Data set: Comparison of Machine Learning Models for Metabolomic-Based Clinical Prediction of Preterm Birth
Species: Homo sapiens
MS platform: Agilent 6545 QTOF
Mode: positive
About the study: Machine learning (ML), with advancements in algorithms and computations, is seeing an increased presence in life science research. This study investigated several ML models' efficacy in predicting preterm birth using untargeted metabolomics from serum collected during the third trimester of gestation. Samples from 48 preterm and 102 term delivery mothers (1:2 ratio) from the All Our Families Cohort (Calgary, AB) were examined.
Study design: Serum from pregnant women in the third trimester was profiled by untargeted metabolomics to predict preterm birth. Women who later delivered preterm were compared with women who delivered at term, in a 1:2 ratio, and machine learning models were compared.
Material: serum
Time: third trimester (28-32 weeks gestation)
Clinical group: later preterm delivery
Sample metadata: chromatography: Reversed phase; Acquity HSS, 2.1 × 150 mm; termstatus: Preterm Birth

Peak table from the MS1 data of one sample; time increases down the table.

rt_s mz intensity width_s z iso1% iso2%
238 192.063 4.4e3 4 - - -
238 163.039 2.5e3 4 - - -
238 211.057 2.0e3 5 - - -
238 269.185 8.7e2 3 - - -
239 218.138 1.4e3 4 - - -
239 165.091 1.0e3 6 - - -
239 471.256 7.9e2 16 - - -
239 183.062 5.4e3 4 1 8 -
239 499.251 1.9e3 5 1 26 -
239 144.081 4.7e3 3 1 11 -
239 478.250 2.5e3 7 - - -
240 589.319 5.3e3 16 1 26 -
240 388.219 4.8e3 3 1 18 -
240 654.346 4.0e3 4 1 31 -
240 543.278 3.4e3 6 1 26 -
240 117.020 1.0e3 3 - - -
240 360.188 9.7e2 16 - - -
240 631.329 8.4e2 12 1 40 -
240 265.104 7.9e2 7 - - -
240 501.266 1.9e3 5 1 30 -
240 151.073 1.8e3 4 - - -
240 234.574 1.3e3 3 - - -
240 279.039 1.3e3 3 - - -
240 427.230 1.2e3 5 - - -
240 444.245 1.1e3 20 - - -
240 686.371 8.5e2 8 1 42 -
240 138.036 7.6e2 3 - - -
240 559.308 5.8e3 6 1 28 6
240 764.430 3.2e3 6 - - -
240 386.203 2.8e3 12 1 23 -
240 189.013 2.2e3 3 - - -
240 557.293 1.7e3 8 1 31 -
240 138.066 1.4e3 3 - - -
240 335.157 1.1e3 3 - - -
240 601.319 9.7e2 6 1 40 -
240 88.510 8.7e2 4 - - -
241 305.147 2.9e3 3 1 15 -
241 284.138 2.2e3 8 - - -
241 154.050 1.4e3 3 - - -
241 570.323 8.1e2 9 - - -
